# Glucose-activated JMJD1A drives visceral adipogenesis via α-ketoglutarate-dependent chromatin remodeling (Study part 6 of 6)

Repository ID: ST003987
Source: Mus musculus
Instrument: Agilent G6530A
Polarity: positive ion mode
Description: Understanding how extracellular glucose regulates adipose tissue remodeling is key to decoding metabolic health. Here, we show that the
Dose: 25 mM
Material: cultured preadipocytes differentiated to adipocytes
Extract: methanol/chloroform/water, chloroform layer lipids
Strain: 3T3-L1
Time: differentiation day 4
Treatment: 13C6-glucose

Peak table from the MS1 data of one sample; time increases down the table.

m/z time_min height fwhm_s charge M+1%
664.491 8.58 8.5e2 6 - -
313.326 8.58 3.8e2 3 - -
756.514 8.58 3.3e2 6 - -
369.338 8.58 3.1e2 5 - -
709.531 8.59 9.2e2 5 - -
711.534 8.59 6.0e2 5 - -
414.303 8.59 5.1e2 23 - -
387.277 8.59 3.3e2 28 - -
713.539 8.59 3.2e2 5 - -
902.573 8.59 3.2e2 7 1 59
313.272 8.60 1.2e3 8 1 33
798.557 8.60 8.1e2 13 - -
823.537 8.60 4.9e2 14 - -
728.596 8.60 4.1e2 8 1 61
604.521 8.60 4.0e2 13 1 58
565.504 8.60 3.9e2 7 - -
811.529 8.62 6.3e2 13 1 53
888.555 8.62 4.4e2 9 1 60
1181.746 8.62 4.3e2 7 1 77
861.548 8.62 4.2e2 7 - -
766.536 8.62 3.4e2 11 - -
127.112 8.62 3.1e2 6 - -
834.528 8.63 1.1e3 9 - -
726.505 8.63 6.6e2 13 - -
629.527 8.63 5.9e2 8 - -
283.263 8.63 4.0e2 5 - -
101.068 8.63 3.9e2 22 - -
566.519 8.63 3.2e2 7 - -
441.359 8.64 4.0e2 12 - -
165.079 8.64 2.8e2 5 - -
592.524 8.65 6.4e2 6 1 45
848.546 8.65 5.0e2 10 1 69
155.109 8.65 2.9e2 19 - -
400.287 8.66 1.0e3 38 - -
354.371 8.66 4.1e2 5 - -
911.556 8.66 3.2e2 7 - -
435.318 8.66 2.8e2 15 - -
175.161 8.66 2.8e2 7 - -
225.195 8.67 1.0e3 35 1 18
775.537 8.67 5.8e2 17 - -
561.521 8.67 3.5e2 8 - -
205.143 8.67 2.9e2 11 - -
810.526 8.68 9.6e2 13 - -
786.526 8.68 8.6e2 14 1 47
437.357 8.68 6.6e2 6 - -
269.218 8.68 5.9e2 7 - -
637.520 8.68 4.1e2 7 1 39
420.233 8.68 3.6e2 11 - -
396.353 8.68 3.6e2 31 - -
836.541 8.69 1.1e3 10 - -
699.539 8.69 3.9e2 14 - -
727.509 8.69 3.9e2 13 - -
667.501 8.69 3.3e2 8 1 44
693.517 8.70 1.1e3 7 1 60
488.394 8.70 8.2e2 4 - -
696.524 8.70 4.6e2 6 - -
714.513 8.70 4.0e2 11 - -
660.462 8.70 4.0e2 6 - -
825.563 8.70 3.5e2 11 1 59
792.517 8.70 3.2e2 7 - -
739.526 8.70 2.9e2 12 - -
722.527 8.72 5.3e2 6 - -
369.348 8.72 4.5e2 13 - -
697.527 8.72 4.0e2 6 1 63
122.097 8.73 3.3e2 17 - -
142.123 8.74 5.0e2 5 - -
585.521 8.74 4.9e2 2 - -
873.544 8.74 4.8e2 5 1 51
823.528 8.74 3.2e2 6 - -
792.506 8.75 3.2e2 7 - -
127.081 8.75 2.8e2 4 - -
837.544 8.76 7.8e2 11 1 47
586.534 8.76 2.9e2 6 - -
776.228 8.77 5.3e2 4 1 71
399.346 8.78 1.1e3 13 - -
551.500 8.78 5.4e2 9 - -
552.502 8.78 3.9e2 7 - -
584.539 8.78 3.8e2 11 - -
583.538 8.78 3.5e2 6 - -
111.090 8.79 5.1e2 27 - -
425.361 8.79 4.8e2 15 - -
854.061 8.79 4.6e2 79 - -
235.167 8.79 2.9e2 4 - -
253.210 8.80 3.1e2 10 - -
255.230 8.80 2.9e2 13 - -
400.352 8.81 4.6e2 9 - -
248.164 8.81 4.1e2 8 - -
639.533 8.81 3.2e2 9 - -
1599.054 8.81 3.2e2 6 1 106
686.536 8.81 2.9e2 7 - -
611.539 8.83 1.2e3 7 1 46
722.541 8.83 1.2e3 5 - -
684.527 8.83 6.8e2 7 1 59
1524.041 8.83 3.5e2 7 - -
733.548 8.83 3.4e2 5 - -
723.544 8.84 9.5e2 6 1 63
824.549 8.84 6.1e2 14 - -
871.572 8.84 3.0e2 9 1 59
734.542 8.86 5.1e2 9 1 61
934.638 8.86 4.6e2 7 1 67
727.554 8.86 4.6e2 8 - -
1625.080 8.86 4.1e2 5 1 95
740.525 8.86 4.0e2 6 1 49
109.074 8.86 3.9e2 7 - -
630.530 8.86 3.1e2 5 - -
255.225 8.86 3.0e2 4 - -
185.114 8.86 3.0e2 7 - -
813.542 8.87 4.1e2 6 - -
401.293 8.87 3.8e2 8 - -
863.561 8.88 8.1e2 9 - -
738.560 8.88 5.9e2 7 1 48
312.329 8.88 5.2e2 7 - -
116.109 8.88 5.1e2 11 - -
297.241 8.88 3.4e2 4 - -
894.604 8.88 3.2e2 7 - -
225.132 8.89 4.3e2 23 - -
326.339 8.89 2.9e2 5 - -
102.128 8.90 3.7e2 12 - -
280.160 8.90 3.2e2 5 - -
130.160 8.91 8.6e2 54 - -
372.252 8.91 3.2e2 5 - -
802.573 8.91 3.0e2 7 - -
651.535 8.93 1.1e3 5 1 41
269.216 8.93 5.0e2 23 - -
219.175 8.93 3.1e2 11 - -
427.375 8.94 5.4e2 11 - -
249.206 8.95 3.0e2 7 - -
674.481 8.96 5.8e2 7 - -
312.324 8.96 5.6e2 4 1 21
150.025 8.96 3.4e2 13 - -
782.541 8.96 3.4e2 7 1 62
674.472 8.97 4.2e2 7 - -
686.475 8.97 3.6e2 7 - -
677.556 8.98 7.8e2 5 - -
101.072 8.98 4.2e2 9 - -
207.159 8.99 3.9e2 11 - -
209.201 8.99 3.9e2 27 - -
404.234 8.99 3.4e2 16 - -
463.377 9.00 1.2e3 5 1 41
850.557 9.00 8.9e2 9 1 45
802.560 9.00 4.2e2 15 - -
414.301 9.00 3.9e2 7 - -
237.178 9.00 3.0e2 10 - -
591.533 9.01 1.1e3 7 - -
498.452 9.01 5.3e2 6 1 34
280.163 9.01 3.3e2 11 - -
172.147 9.02 7.1e2 73 - -
764.570 9.02 6.1e2 5 1 54
615.533 9.04 1.1e3 5 1 38
252.186 9.04 6.5e2 11 - -
199.171 9.04 2.9e2 5 - -
340.355 9.05 7.8e2 7 1 22
269.283 9.05 5.2e2 9 - -
913.570 9.05 2.9e2 15 - -
840.563 9.08 6.6e2 13 - -
1419.090 9.08 3.4e2 5 1 112
732.327 9.09 9.5e2 4 - -
697.537 9.09 4.6e2 4 - -
733.110 9.09 4.1e2 6 1 42
746.590 9.09 3.8e2 4 - -
731.365 9.10 6.4e2 4 - -
1450.089 9.10 5.9e2 7 1 39
733.030 9.10 5.0e2 5 - -
731.095 9.10 4.1e2 5 - -
693.989 9.10 3.3e2 52 - -
767.539 9.11 4.0e2 8 - -
731.159 9.11 3.7e2 7 - -
733.171 9.11 3.3e2 5 1 51
1568.073 9.11 3.3e2 9 1 71
747.587 9.11 3.0e2 7 - -
699.545 9.14 2.9e2 11 - -
766.539 9.15 8.7e2 7 - -
752.519 9.15 4.1e2 15 - -
225.198 9.16 8.0e2 6 - -
1484.058 9.16 4.2e2 7 1 66
826.560 9.16 3.9e2 13 - -
613.549 9.16 2.9e2 7 - -
630.547 9.17 9.4e2 15 - -
308.294 9.17 6.9e2 5 - -
728.522 9.17 6.4e2 3 - -
781.557 9.17 4.3e2 5 - -
209.199 9.17 3.1e2 7 - -
183.088 9.19 3.2e2 13 - -
447.342 9.19 3.1e2 4 - -
1534.077 9.20 3.7e2 6 1 70
269.211 9.21 3.1e2 5 - -
199.171 9.21 3.0e2 3 - -
205.140 9.21 2.9e2 13 - -
188.128 9.21 2.8e2 7 - -
808.570 9.22 4.8e2 8 - -
465.392 9.22 3.4e2 7 - -
852.570 9.22 3.3e2 14 - -
448.288 9.22 3.2e2 12 - -
423.347 9.22 3.0e2 9 - -
282.281 9.22 2.8e2 4 - -
696.522 9.23 7.1e2 10 1 53
1522.074 9.25 4.2e2 5 1 96
414.300 9.25 3.4e2 15 - -
472.431 9.25 3.1e2 9 - -
694.511 9.27 9.9e2 6 1 60
